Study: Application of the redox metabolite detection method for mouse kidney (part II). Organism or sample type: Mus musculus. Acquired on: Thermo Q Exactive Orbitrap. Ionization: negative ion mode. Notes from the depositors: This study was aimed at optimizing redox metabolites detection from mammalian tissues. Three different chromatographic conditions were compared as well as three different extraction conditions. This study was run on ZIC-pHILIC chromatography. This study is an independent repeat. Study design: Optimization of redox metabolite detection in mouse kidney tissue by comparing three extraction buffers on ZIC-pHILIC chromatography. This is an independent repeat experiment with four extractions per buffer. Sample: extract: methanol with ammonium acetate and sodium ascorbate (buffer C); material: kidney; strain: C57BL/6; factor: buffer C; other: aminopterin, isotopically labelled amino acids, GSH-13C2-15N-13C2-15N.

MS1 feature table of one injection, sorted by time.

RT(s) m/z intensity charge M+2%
727 175.017 1.4e5 - -
727 113.024 1.4e5 - -
727 216.929 1.3e5 - -
727 175.032 1.1e5 - -
727 152.927 9.2e4 - -
729 197.987 3.5e5 1 -
729 307.151 8.2e4 - -
731 318.512 1.3e5 - -
731 357.083 8.9e4 - -
732 638.033 2.0e5 1 -
733 462.067 3.1e5 1 -
733 192.920 1.0e5 - -
733 301.532 7.6e4 - -
733 382.063 7.6e4 - -
734 247.010 2.1e5 1 -
735 230.530 2.8e5 2 -
735 604.071 2.6e5 - -
735 478.088 1.3e5 1 -
738 145.014 4.1e5 - -
738 130.023 1.4e5 - -
738 409.174 1.1e5 1 -
738 276.983 9.1e4 - -
740 122.968 3.2e5 - -
740 640.143 1.6e5 1 9
740 404.132 8.1e4 - -
740 369.000 7.5e4 - -
743 427.184 1.3e5 1 -
744 100.986 7.4e5 - -
744 161.009 1.4e5 - -
744 118.952 1.0e5 - -
744 83.014 7.2e4 - -
746 127.999 2.0e5 - -
746 380.048 1.5e5 - -
746 740.191 1.2e5 - -
749 625.189 3.6e5 1 6
749 158.944 1.9e5 - -
749 224.916 1.8e5 - -
749 78.959 1.5e5 - -
751 251.016 1.0e5 - -
753 264.952 1.3e5 - -
755 338.989 2.2e5 1 -
757 304.061 3.3e5 - -
757 261.007 8.0e4 - -
757 235.954 8.0e4 - -
764 85.030 4.1e5 - -
765 622.995 2.9e5 - -
765 361.042 2.0e5 1 -
765 602.015 1.2e5 1 -
766 289.010 3.6e5 2 -
766 402.996 2.0e5 1 -
766 135.945 9.0e4 - -
766 616.978 8.4e4 1 -
767 367.052 1.2e5 - -
767 318.096 8.6e4 - -
768 601.011 7.5e5 - -
768 90.971 5.2e5 - -
768 113.024 1.6e5 - -
768 323.029 1.3e5 1 -
768 644.976 1.0e5 1 -
768 237.871 9.2e4 - -
768 311.169 7.7e4 - -
768 161.093 7.7e4 - -
768 359.990 7.6e4 - -
768 321.983 7.5e4 - -
769 347.026 2.4e5 - -
769 234.872 9.2e4 - -
770 116.929 6.9e5 - -
770 349.042 5.5e5 1 3
770 238.870 1.1e5 - -
773 145.014 3.9e5 - -
775 131.083 1.8e5 - -
775 240.871 1.6e5 - -
775 235.954 8.8e4 - -
775 254.015 7.2e4 - -
777 84.009 6.3e5 - -
777 122.968 3.6e5 - -
777 231.992 1.4e5 - -
779 89.024 4.0e5 - -
779 124.007 2.0e5 - -
779 116.960 1.4e5 - -
779 171.007 1.1e5 - -
781 251.016 1.1e5 - -
784 345.215 1.1e5 - -
788 90.971 5.0e5 - -
790 265.148 9.3e4 1 -
799 127.004 2.4e5 - -
799 237.125 1.7e5 - -
799 264.908 7.5e4 - -
801 122.968 4.6e5 - -
801 173.958 2.1e5 - -
803 143.108 7.4e5 - -
803 90.971 4.9e5 - -
810 258.892 7.9e4 - -
812 91.022 5.9e5 - -
812 154.948 2.8e5 - -
812 325.185 7.5e4 1 -
814 118.952 7.7e4 - -
816 289.020 1.0e5 - -
818 121.030 4.8e5 - -
818 485.199 7.7e4 - -
821 323.146 5.7e5 1 2
823 124.007 2.0e5 - -
823 345.128 1.2e5 1 -
825 232.925 2.0e5 - -
825 320.896 7.2e4 - -
831 347.026 1.1e5 1 -
832 143.108 7.2e5 - -
832 122.968 4.8e5 - -
836 174.955 1.4e5 - -
838 129.019 5.7e5 - -
838 198.954 1.5e5 - -
840 89.024 4.4e5 - -
843 319.064 8.9e4 - -
843 143.108 6.8e5 - -
843 258.921 1.3e5 - -
843 219.066 7.6e4 - -
845 145.014 3.1e5 - -
845 185.091 1.3e5 - -
846 115.004 8.4e4 - -
848 293.176 2.8e5 1 -
848 351.010 7.2e4 - -
849 313.186 1.5e5 - -
849 117.929 6.7e5 - -
849 94.993 2.4e5 - -
849 166.054 1.6e5 - -
851 84.009 6.9e5 - -
852 122.968 5.3e5 - -
852 143.916 1.7e5 - -
855 91.022 5.4e5 - -
855 220.936 8.4e4 - -
858 74.994 1.3e5 - -
861 134.047 8.7e4 - -
863 91.022 6.5e5 - -
863 115.076 5.9e5 - -
863 121.029 5.0e5 1 -
863 156.943 4.6e5 - -
863 298.914 1.2e5 - -
863 244.875 8.0e4 - -
867 274.881 9.0e4 - -
867 290.894 8.1e4 - -
867 112.937 7.4e4 - -
869 138.911 1.7e5 - -
870 109.041 7.8e4 - -
872 273.883 2.3e5 - -
873 178.903 1.4e5 - -
875 274.950 1.3e5 - -
876 118.927 2.6e5 - -
876 276.932 7.9e4 - -
877 279.233 4.6e5 - -
877 281.249 2.7e5 1 -
878 91.022 6.5e5 - -
878 99.926 8.3e4 - -
879 73.029 2.8e5 - -
879 118.933 9.3e4 - -
881 114.934 4.9e5 - -
881 196.903 2.8e5 - -
881 316.890 2.1e5 - -
881 169.087 7.5e4 - -
882 195.086 6.7e5 - -
882 94.993 3.2e5 - -
882 120.972 1.1e5 - -
882 341.043 8.2e4 - -
884 131.083 4.6e5 1 26
884 154.947 1.5e5 - -
884 237.871 1.1e5 - -
884 335.027 1.0e5 - -
884 279.069 9.7e4 - -
884 188.020 8.7e4 - -
884 293.063 8.2e4 - -
884 234.872 7.8e4 - -
885 235.079 2.4e5 1 -
885 369.199 9.9e4 1 -
887 183.113 2.4e5 - -
887 301.051 2.0e5 - -
887 229.062 1.3e5 - -
888 90.971 5.7e5 - -
888 129.019 4.1e5 - -
888 178.060 1.2e5 - -
890 84.009 6.7e5 - -
890 295.034 8.9e4 - -
891 94.993 2.9e5 - -
891 368.872 7.3e4 - -
894 350.861 1.7e5 - -
894 238.870 9.6e4 - -
896 240.871 1.2e5 - -
899 121.029 4.7e5 - -
902 118.927 2.8e5 - -
902 105.936 1.1e5 - -
905 96.977 2.0e5 - -
908 204.913 1.8e5 - -
909 156.921 1.1e5 - -
911 91.022 6.3e5 - -
912 122.968 5.9e5 - -
912 90.971 5.7e5 - -
914 192.911 3.8e5 - -
914 196.910 1.0e5 - -
915 115.076 5.3e5 - -
915 118.041 7.7e4 - -
917 239.060 8.4e4 - -
920 84.009 5.7e5 - -
